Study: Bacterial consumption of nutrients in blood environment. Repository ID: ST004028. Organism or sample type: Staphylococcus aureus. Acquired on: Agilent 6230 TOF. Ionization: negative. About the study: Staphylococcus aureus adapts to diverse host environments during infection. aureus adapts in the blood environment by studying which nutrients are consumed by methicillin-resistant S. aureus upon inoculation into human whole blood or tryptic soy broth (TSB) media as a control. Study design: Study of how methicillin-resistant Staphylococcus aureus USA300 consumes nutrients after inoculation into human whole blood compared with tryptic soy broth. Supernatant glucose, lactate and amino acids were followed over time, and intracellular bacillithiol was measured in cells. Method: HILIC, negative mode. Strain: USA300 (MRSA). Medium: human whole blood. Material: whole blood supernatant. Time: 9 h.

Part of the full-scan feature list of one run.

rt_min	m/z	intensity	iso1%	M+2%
0.75	240.982	1.4e4	-	-
0.75	807.080	1.3e4	-	-
0.75	433.061	1.3e4	-	-
0.75	476.140	1.2e4	-	-
0.75	93.030	1.2e4	-	-
0.75	226.017	1.1e4	-	-
0.75	286.982	1.1e4	-	-
0.75	308.839	1.0e4	-	-
0.75	414.979	1.0e4	-	-
0.75	206.996	1.0e4	-	-
0.75	402.012	1.0e4	-	-
0.75	312.836	9.8e3	-	-
0.75	454.962	9.6e3	-	-
0.75	408.978	9.2e3	-	-
0.75	453.225	9.1e3	-	-
0.75	293.176	9.0e3	-	-
0.75	631.994	8.7e3	-	-
0.75	622.977	8.4e3	-	-
0.75	816.997	8.3e3	-	-
0.75	837.034	7.8e3	-	-
0.75	225.061	7.2e3	-	-
0.75	309.161	7.2e3	-	-
0.75	283.029	6.8e3	-	-
0.75	406.061	5.9e3	-	-
0.76	427.213	3.0e4	28	-
0.76	231.007	3.0e4	-	-
0.76	371.184	2.4e4	-	-
0.76	348.955	1.9e4	-	-
0.76	471.241	1.8e4	31	-
0.76	448.106	1.7e4	-	-
0.76	491.278	1.6e4	-	-
0.76	479.281	1.5e4	-	-
0.76	462.089	1.4e4	46	-
0.76	247.041	1.4e4	-	-
0.76	345.971	1.3e4	-	-
0.76	469.228	1.2e4	-	-
0.76	399.194	9.7e3	-	-
0.76	700.281	9.7e3	-	-
0.76	507.274	9.6e3	-	-
0.76	483.204	9.2e3	-	-
